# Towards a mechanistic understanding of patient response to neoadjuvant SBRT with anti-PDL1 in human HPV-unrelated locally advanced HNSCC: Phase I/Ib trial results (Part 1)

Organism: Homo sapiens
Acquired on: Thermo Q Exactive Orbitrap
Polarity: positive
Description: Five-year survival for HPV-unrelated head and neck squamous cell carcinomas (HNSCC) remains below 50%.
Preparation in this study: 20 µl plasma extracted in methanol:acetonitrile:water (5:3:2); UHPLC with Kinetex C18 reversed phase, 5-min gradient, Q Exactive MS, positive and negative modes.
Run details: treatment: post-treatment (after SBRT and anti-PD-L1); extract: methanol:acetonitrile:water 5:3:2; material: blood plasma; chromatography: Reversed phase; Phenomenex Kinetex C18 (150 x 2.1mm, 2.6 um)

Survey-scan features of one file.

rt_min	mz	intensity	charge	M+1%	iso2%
3.51	121.040	2.3e4	-	-	-
3.51	170.081	2.0e4	-	-	-
3.52	70.049	1.7e4	-	-	-
3.52	259.130	1.7e4	-	-	-
3.53	74.024	2.4e4	-	-	-
3.53	108.081	2.4e4	-	-	-
3.53	84.069	2.2e4	-	-	-
3.54	101.035	3.3e5	-	-	-
3.54	72.082	1.2e5	-	-	-
3.54	336.325	1.0e5	-	-	-
3.54	117.030	9.7e4	-	-	-
3.54	88.040	9.4e4	-	-	-
3.54	198.087	9.3e4	-	-	-
3.54	133.061	7.7e4	-	-	-
3.54	128.046	5.3e4	-	-	-
3.54	100.027	5.1e4	-	-	-
3.54	143.081	4.8e4	-	-	-
3.54	127.074	3.1e4	-	-	-
3.54	116.107	3.0e4	-	-	-
3.54	142.134	3.0e4	-	-	-
3.54	100.113	2.9e4	-	-	-
3.54	75.032	2.8e4	-	-	-
3.54	83.074	2.6e4	-	-	-
3.54	554.175	2.3e4	-	-	-
3.54	150.128	2.3e4	-	-	-
3.54	170.096	1.7e4	-	-	-
3.54	100.087	3.5e4	-	-	-
3.54	70.030	3.4e4	-	-	-
3.54	75.101	2.5e4	-	-	-
3.54	102.068	1.8e4	-	-	-
3.55	101.108	6.2e4	-	-	-
3.55	127.106	3.5e4	-	-	-
3.55	127.123	2.9e4	-	-	-
3.55	157.097	2.7e4	-	-	-
3.55	211.119	2.5e4	-	-	-
3.55	213.142	1.4e4	-	-	-
3.55	585.269	1.1e5	1	34	-
3.55	136.022	6.3e4	-	-	-
3.55	584.262	4.6e4	-	-	-
3.55	176.101	3.4e4	-	-	-
3.55	110.522	2.0e4	-	-	-
3.56	218.103	3.0e5	-	-	-
3.56	200.093	2.4e5	-	-	-
3.56	202.108	2.1e5	-	-	-
3.56	163.061	1.1e5	-	-	-
3.56	133.051	9.3e4	-	-	-
3.56	137.090	7.6e4	-	-	-
3.56	355.069	7.2e4	-	-	-
3.56	137.058	5.9e4	-	-	-
3.56	216.124	5.8e4	-	-	-
3.56	227.104	5.5e4	-	-	-
3.56	186.077	5.5e4	-	-	-
3.56	162.077	5.2e4	-	-	-
3.56	241.119	4.5e4	-	-	-
3.56	160.087	4.5e4	-	-	-
3.56	192.088	4.2e4	-	-	-
3.56	239.104	4.0e4	-	-	-
3.56	257.114	3.4e4	-	-	-
3.56	201.101	2.9e4	-	-	-
3.56	668.175	2.8e4	-	-	-
3.56	166.080	2.7e4	-	-	-
3.56	178.080	2.5e4	-	-	-
3.56	217.096	2.4e4	-	-	-
3.57	167.093	2.1e5	-	-	-
3.57	176.105	1.8e5	-	-	-
3.57	195.088	1.4e5	-	-	-
3.57	178.085	1.2e5	-	-	-
3.57	151.074	1.0e5	-	-	-
3.57	98.061	8.4e4	-	-	-
3.57	106.040	7.5e4	-	-	-
3.57	225.098	6.7e4	-	-	-
3.57	140.058	6.3e4	-	-	-
3.57	138.085	6.0e4	-	-	-
3.57	109.064	5.4e4	-	-	-
3.57	67.030	5.2e4	-	-	-
3.57	101.061	5.0e4	-	-	-
3.57	169.072	4.6e4	-	-	-
3.57	229.119	4.3e4	-	-	-
3.57	148.074	3.8e4	-	-	-
3.57	143.045	3.5e4	-	-	-
3.57	279.159	3.5e4	-	-	-
3.57	164.069	3.3e4	-	-	-
3.57	137.095	3.3e4	-	-	-
3.57	97.060	3.2e4	-	-	-
3.57	118.069	2.8e4	-	-	-
3.57	108.064	2.6e4	-	-	-
3.57	89.035	2.6e4	-	-	-
3.57	669.173	2.0e4	-	-	-
3.57	118.040	1.9e4	-	-	-
3.57	138.030	1.7e4	-	-	-
3.57	369.351	1.5e5	-	-	-
3.58	109.076	3.5e5	-	-	-
3.58	151.098	2.8e5	1	10	-
3.58	153.113	2.5e5	-	-	-
3.58	142.061	2.3e5	-	-	-
3.58	150.102	1.9e5	-	-	-
3.58	136.050	1.5e5	-	-	-
3.58	155.129	1.4e5	-	-	-
3.58	125.107	1.1e5	-	-	-
3.58	181.108	9.5e4	-	-	-
3.58	162.085	7.5e4	-	-	-
3.58	157.061	7.1e4	-	-	-
3.58	139.098	7.0e4	-	-	-
3.58	170.092	6.5e4	-	-	-
3.58	98.080	6.4e4	-	-	-
3.58	166.061	6.2e4	-	-	-
3.58	520.139	4.8e4	-	-	-
3.58	101.048	4.6e4	-	-	-
3.58	181.145	4.5e4	-	-	-
3.58	180.124	4.0e4	-	-	-
3.58	129.102	3.9e4	-	-	-
3.58	164.118	3.8e4	-	-	-
3.58	209.103	3.7e4	-	-	-
3.58	155.101	3.6e4	-	-	-
3.58	130.097	3.5e4	-	-	-
3.58	129.055	3.5e4	-	-	-
3.58	116.046	3.4e4	-	-	-
3.58	164.095	3.2e4	-	-	-
3.58	611.167	3.0e4	-	-	-
3.58	85.029	2.5e4	-	-	-
3.58	217.119	2.4e4	-	-	-
3.58	281.164	2.4e4	-	-	-
3.58	104.035	2.3e4	-	-	-
3.58	164.105	2.2e4	-	-	-
3.58	99.069	1.9e4	-	-	-
3.58	96.069	3.2e5	1	7	-
3.58	107.061	3.2e5	-	-	-
3.58	139.074	2.6e5	-	-	-
3.58	98.048	2.0e5	-	-	-
3.58	180.100	8.9e4	-	-	-
3.58	79.042	5.0e4	-	-	-
3.58	256.263	2.8e4	-	-	-
3.58	124.059	2.5e4	-	-	-
3.58	205.017	1.9e4	-	-	-
3.59	391.283	5.2e4	-	-	-
3.59	370.354	4.5e4	-	-	-
3.59	413.266	4.2e4	-	-	-
3.59	165.983	4.1e4	-	-	-
3.59	139.988	2.4e4	-	-	-
3.60	178.108	7.8e4	-	-	-
3.60	194.140	7.5e4	-	-	-
3.60	192.124	5.9e4	-	-	-
3.60	206.140	3.7e4	-	-	-
3.60	83.487	3.5e4	-	-	-
3.60	628.194	3.4e4	-	-	-
3.60	554.175	3.1e4	-	-	-
3.60	213.098	2.8e4	-	-	-
3.60	236.114	2.0e4	-	-	-
3.60	105.045	1.1e5	-	-	-
3.60	194.092	3.5e4	-	-	-
3.60	169.977	2.0e4	-	-	-
3.61	180.090	5.6e4	-	-	-
3.61	70.041	3.2e4	-	-	-
3.61	807.570	3.1e4	-	-	-
3.61	199.180	2.6e4	-	-	-
3.61	94.041	2.6e4	-	-	-
3.61	197.103	3.7e5	-	-	-
3.61	160.074	3.6e5	-	-	-
3.61	134.071	3.4e5	-	-	-
3.61	111.056	2.9e5	-	-	-
3.61	153.090	2.6e5	-	-	-
3.61	97.064	2.3e5	-	-	-
3.61	150.066	2.2e5	-	-	-
3.61	118.050	2.1e5	-	-	-
3.61	147.066	2.1e5	-	-	-
3.61	156.077	2.1e5	-	-	-
3.61	127.087	2.0e5	-	-	-
3.61	193.108	1.6e5	-	-	-
3.61	164.082	1.2e5	-	-	-
3.61	132.056	1.1e5	-	-	-
3.61	93.045	1.0e5	-	-	-
3.61	204.088	9.4e4	-	-	-
3.61	119.061	8.7e4	-	-	-
3.61	146.071	8.3e4	-	-	-
3.61	193.072	7.7e4	-	-	-
3.61	145.061	7.7e4	-	-	-
3.61	82.042	6.1e4	-	-	-
3.61	168.040	5.5e4	-	-	-
3.61	118.065	4.3e4	-	-	-
3.61	216.088	3.8e4	-	-	-
3.61	203.092	3.6e4	-	-	-
3.61	202.072	3.4e4	-	-	-
3.61	178.072	3.3e4	-	-	-
3.61	133.076	3.2e4	-	-	-
3.61	155.056	3.0e4	-	-	-
3.61	110.080	2.9e4	-	-	-
3.61	109.051	2.8e4	-	-	-
3.61	169.108	2.8e4	-	-	-
3.61	149.071	2.5e4	-	-	-
3.61	595.135	2.4e4	-	-	-
3.61	142.050	2.4e4	-	-	-
3.61	269.211	2.1e4	-	-	-
3.61	176.082	2.1e4	-	-	-
3.61	86.074	2.0e4	-	-	-
3.62	175.098	3.5e5	-	-	-
3.62	165.077	3.0e5	-	-	-
3.62	135.066	2.9e5	1	8	30
3.62	126.066	2.8e5	-	-	-
3.62	112.051	2.7e5	-	-	-
3.62	123.067	1.9e5	-	-	-
3.62	177.113	1.9e5	-	-	-
3.62	445.119	1.6e5	1	35	-
3.62	168.077	1.3e5	-	-	-
3.62	188.093	1.3e5	-	-	-
3.62	206.103	1.2e5	-	-	-
3.62	176.093	1.2e5	-	-	-
3.62	150.090	1.2e5	-	-	-
3.62	181.072	1.2e5	-	-	-
3.62	143.930	1.1e5	-	-	-
3.62	141.079	1.1e5	-	-	-
3.62	297.082	1.1e5	1	17	-
3.62	519.138	1.1e5	-	-	-
3.62	180.077	1.0e5	-	-	-
3.62	205.108	1.0e5	-	-	-
3.62	151.061	1.0e5	-	-	-
3.62	190.071	9.8e4	-	-	-
3.62	220.119	9.6e4	-	-	-
3.62	190.108	8.5e4	-	-	-
3.62	187.097	8.2e4	-	-	-
3.62	133.063	8.1e4	-	-	-
3.62	165.090	7.8e4	-	-	-
3.62	174.077	7.5e4	-	-	-
3.62	139.050	7.5e4	-	-	-
3.62	211.082	7.4e4	-	-	-
3.62	593.157	6.6e4	-	-	-
3.62	207.087	5.6e4	-	-	-
3.62	667.175	5.5e4	-	-	-
3.62	149.023	5.5e4	-	-	-
3.62	113.060	5.2e4	-	-	-
3.62	170.056	5.0e4	-	-	-
3.62	110.060	4.8e4	-	-	-
3.62	147.079	4.7e4	-	-	-
3.62	143.034	4.5e4	-	-	-
3.62	142.086	4.4e4	-	-	-
3.62	220.083	4.3e4	-	-	-
3.62	130.086	4.1e4	-	-	-
3.62	167.056	4.1e4	-	-	-
3.62	142.110	4.1e4	-	-	-
3.62	155.118	3.9e4	-	-	-
3.62	97.053	3.7e4	-	-	-
3.62	150.085	3.6e4	-	-	-
3.62	168.113	3.6e4	-	-	-
3.62	73.049	3.4e4	-	-	-
3.62	125.058	3.3e4	-	-	-
3.62	83.025	3.1e4	-	-	-
3.62	595.155	3.1e4	-	-	-
3.62	106.053	2.6e4	-	-	-
3.62	271.226	2.4e4	-	-	-
3.62	203.112	2.3e4	-	-	-
3.62	119.047	2.0e4	-	-	-
3.62	356.070	1.8e4	-	-	-
3.63	183.087	6.4e4	-	-	-
3.63	537.148	4.0e4	-	-	-
3.63	208.083	2.9e4	-	-	-
3.63	206.067	2.7e4	-	-	-
3.63	86.037	2.7e4	-	-	-
3.63	145.985	2.4e4	-	-	-
3.63	128.118	2.4e5	-	-	-
3.63	113.108	1.7e5	-	-	-
3.63	140.118	1.2e5	-	-	-
3.63	167.129	1.0e5	-	-	-
3.63	152.118	1.0e5	-	-	-
3.63	114.103	6.8e4	-	-	-
3.63	139.123	5.5e4	-	-	-
3.63	169.145	4.2e4	-	-	-
3.63	73.077	3.6e4	-	-	-
3.63	127.123	3.3e4	-	-	-
3.63	86.084	3.3e4	-	-	-
3.64	110.522	3.6e4	-	-	-
3.64	89.507	3.2e4	-	-	-
3.64	115.076	2.6e4	-	-	-
3.64	222.098	3.0e4	-	-	-
3.64	150.077	2.5e4	-	-	-
3.66	82.638	4.4e4	-	-	-
3.66	74.048	1.9e5	-	-	-
3.66	165.113	1.6e5	-	-	-
3.66	111.067	5.7e4	-	-	-
3.66	162.102	5.3e4	-	-	-
3.66	149.045	4.3e4	-	-	-
3.66	164.093	3.9e4	-	-	-
3.66	224.011	2.7e4	-	-	-
3.66	107.048	2.6e4	-	-	-
3.66	158.071	2.5e4	-	-	-
3.66	114.030	2.3e4	-	-	-
3.66	223.988	2.2e4	-	-	-
3.66	135.092	1.9e4	-	-	-
3.67	123.092	9.3e4	-	-	-
3.67	66.035	3.5e4	-	-	-
3.67	135.075	2.8e4	-	-	-
3.67	102.068	2.1e4	-	-	-
3.67	151.087	2.1e4	-	-	-
3.67	810.590	1.9e4	-	-	-
3.67	70.066	2.2e5	-	-	-
3.67	88.076	1.3e5	-	-	-
3.67	121.076	9.2e4	-	-	-
3.67	142.097	7.1e4	-	-	-
3.67	171.149	5.4e4	-	-	-
3.67	94.066	3.7e4	-	-	-
3.67	113.091	3.7e4	-	-	-
3.67	234.098	3.2e4	-	-	-
3.67	180.113	3.1e4	-	-	-
3.67	100.113	2.6e4	-	-	-
3.68	123.079	1.8e5	-	-	-
3.68	82.066	1.7e5	-	-	-
3.68	96.045	3.9e4	-	-	-
3.68	230.103	3.7e4	-	-	-
3.68	104.071	3.1e4	-	-	-
3.68	212.093	2.9e4	-	-	-
3.68	169.977	2.5e4	-	-	-
3.68	106.053	2.5e4	-	-	-
3.68	87.045	2.5e4	-	-	-
3.68	199.988	2.5e4	-	-	-
3.68	152.070	2.4e4	-	-	-
3.68	178.117	2.1e4	-	-	-
3.68	243.135	2.0e4	-	-	-
3.69	199.180	2.2e4	-	-	-
3.69	174.090	1.5e5	-	-	-
3.69	153.077	8.6e4	-	-	-
3.69	113.060	5.9e4	-	-	-
3.69	86.037	4.4e4	-	-	-
3.69	122.035	3.3e4	-	-	-
3.69	322.077	3.1e4	-	-	-
3.69	124.059	2.9e4	-	-	-
3.69	156.113	2.8e4	-	-	-
3.69	83.074	2.1e4	-	-	-
3.70	94.053	2.3e5	-	-	-
3.70	97.053	3.5e4	-	-	-
3.70	125.035	3.2e4	-	-	-
3.70	80.050	3.2e5	1	8	-
3.70	109.076	3.1e5	-	-	-
3.70	129.066	1.6e5	-	-	-
3.70	127.050	1.2e5	-	-	-
3.70	130.061	5.2e4	-	-	-
3.70	149.090	4.2e4	-	-	-
3.70	75.032	2.3e4	-	-	-
3.70	224.067	2.0e4	-	-	-
3.70	203.112	1.9e4	-	-	-
3.70	177.109	1.6e4	-	-	-
3.71	140.045	2.3e5	-	-	-
3.71	104.107	2.0e5	-	-	-
3.71	82.946	6.6e4	-	-	-
3.71	141.102	6.1e4	-	-	-
3.71	117.022	6.0e4	-	-	-
3.71	204.124	5.5e4	-	-	-
3.71	137.107	3.7e4	-	-	-
3.71	173.078	3.2e4	-	-	-
3.71	129.055	2.8e4	-	-	-
3.71	166.134	2.7e4	-	-	-
3.71	356.069	1.7e4	-	-	-
3.71	168.096	1.6e4	-	-	-
3.72	702.213	8.8e4	1	55	-
3.72	338.341	6.3e4	-	-	-
3.72	368.425	5.1e4	-	-	-
3.72	84.068	2.6e4	-	-	-
3.72	554.175	2.3e4	-	-	-
3.72	172.956	1.4e4	-	-	-
3.73	113.060	3.3e4	-	-	-
3.73	271.226	1.7e4	-	-	-
3.73	83.487	2.9e4	-	-	-
3.73	170.096	1.4e4	-	-	-
3.75	82.639	2.0e4	-	-	-
3.77	80.949	1.7e5	-	-	-
3.77	121.975	2.6e4	-	-	-
3.78	90.977	3.8e5	-	-	-
3.78	89.069	2.7e5	-	-	-
3.78	226.951	2.0e5	-	-	-
3.78	158.964	1.3e5	-	-	-
3.78	216.922	1.1e5	-	-	-
3.78	850.553	3.6e4	-	-	-
3.78	96.922	2.9e4	-	-	-
3.78	848.537	2.7e4	-	-	-
3.78	135.003	2.6e4	-	-	-
3.78	726.559	2.1e4	-	-	-
3.78	824.555	1.8e4	-	-	-
3.79	88.113	1.6e5	-	-	-
3.79	173.067	1.2e5	-	-	-
3.79	115.557	1.2e5	-	-	-
3.79	804.550	1.1e5	1	69	-
3.79	146.117	1.0e5	-	-	-
3.79	115.060	7.3e4	-	-	-
3.79	796.582	6.6e4	-	-	-
3.79	100.113	6.5e4	-	-	-
3.79	182.033	6.2e4	-	-	-
3.79	398.761	3.6e5	2	47	-
3.79	94.547	3.3e5	-	-	-
3.79	399.769	3.2e5	2	56	-
3.79	130.159	2.8e5	-	-	-
3.79	104.031	2.7e5	-	-	-
3.79	180.044	2.7e5	-	-	-
3.79	756.552	2.4e5	1	42	-
3.79	354.931	1.9e5	1	30	-
3.79	124.544	1.7e5	-	-	-
3.79	102.533	1.6e5	-	-	-
3.79	225.138	1.6e5	-	-	-
3.79	221.994	1.5e5	-	-	-
3.79	412.777	1.5e5	2	76	-
3.79	192.062	1.4e5	-	-	-
3.79	103.956	1.3e5	-	-	-
3.79	122.097	1.3e5	-	-	-
3.79	227.154	1.1e5	-	-	-
